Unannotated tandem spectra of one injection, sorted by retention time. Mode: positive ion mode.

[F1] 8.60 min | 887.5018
m/z	相対強度
325.2731	100
311.2572	71
326.2745	34
312.2609	20
96.9240	13
338.9779	13
326.0196	12
327.2726	11
394.9154	11
575.7379	11
650.9241	11
884.3693	11
413.2442	11
774.2898	10

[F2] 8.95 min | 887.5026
m/z	相対強度
311.2542	100
325.2699	70
312.2599	34
326.2793	24
107.9665	17
122.1307	15
213.0038	15
261.0762	15
219.2107	15
311.0452	14
579.7764	14
277.9732	14
360.7523	14
93.0725	13

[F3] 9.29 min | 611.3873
m/z	相対強度
611.3917	100
203.1284	19
87.0425	15
172.0381	14
304.6901	13
200.1259	13
284.8159	12
343.7754	12
135.0064	11
197.1138	11
609.3517	10
285.9208	10
387.2423	10
399.8418	10

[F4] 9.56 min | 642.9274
m/z	相対強度
640.9080	100
640.4037	62
89.0591	50
641.4045	24
327.0475	22
344.7676	22
642.9246	21
641.0273	21
144.0791	21
179.0305	21
272.7021	21
177.1152	19
166.0882	18
357.0034	18

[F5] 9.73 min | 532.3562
m/z	相対強度
532.3586	100
228.0904	35
144.0761	35
530.3541	32
529.2513	31
86.1063	30
530.4228	30
233.9217	30
127.1440	29
506.6183	29
330.2483	28
207.1749	28
285.1146	28
391.0225	27

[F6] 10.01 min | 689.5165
m/z	相対強度
689.5210	100
190.8987	30
574.8853	20
577.5227	19
302.8192	19
686.9434	18
208.9154	17
117.1043	15
176.0638	15
217.1495	15
467.2044	15
605.3645	15
205.1341	15
346.7810	14

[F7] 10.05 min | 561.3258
m/z	相対強度
559.3802	100
561.3202	66
559.5097	26
132.1048	15
185.8964	14
448.6573	14
281.0972	13
492.2556	13
220.9712	13
80.9453	12
150.1328	12
282.2783	12
433.3370	12
515.3071	12

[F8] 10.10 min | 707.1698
m/z	相対強度
707.1669	100
225.0714	24
355.0569	23
429.1024	18
357.0702	17
115.0761	16
108.0781	15
203.0526	15
210.0492	15
223.0658	14
336.9249	14
705.5913	14
301.0543	14
137.1376	14

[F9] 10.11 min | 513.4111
m/z	相対強度
513.4139	100
184.8831	12
107.0842	10
99.0474	10
133.0915	10
119.9044	9
208.8983	9
146.9109	8
238.8056	8
493.3634	8
226.9510	8
357.1950	8
256.2597	7
510.8511	7

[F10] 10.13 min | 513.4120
m/z	相対強度
513.4157	100
510.3436	10
484.3225	9
283.2585	9
468.3653	8
365.3868	8
133.0846	8
184.8841	8
251.0878	7
257.2723	7
218.9666	7
467.8277	7
511.3860	7
235.2462	7

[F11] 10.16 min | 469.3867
m/z	相対強度
469.3872	100
254.2441	26
154.0826	16
465.9932	13
233.0741	12
176.0664	12
257.1913	11
255.2542	11
283.2579	10
113.0906	10
133.0983	10
253.1267	10
162.0472	10
198.9612	10

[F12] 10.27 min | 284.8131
m/z	相対強度
186.0550	100
175.0632	29
174.0538	20
130.0664	15
187.0597	14
146.0613	13
147.0663	12
188.0697	12
202.0828	10
201.0751	8
199.0553	8
119.0743	7
133.0524	7
172.0771	7

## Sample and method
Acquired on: maXis
Sample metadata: run type: blank
Project: CF Strains Todd Hewitt Agar
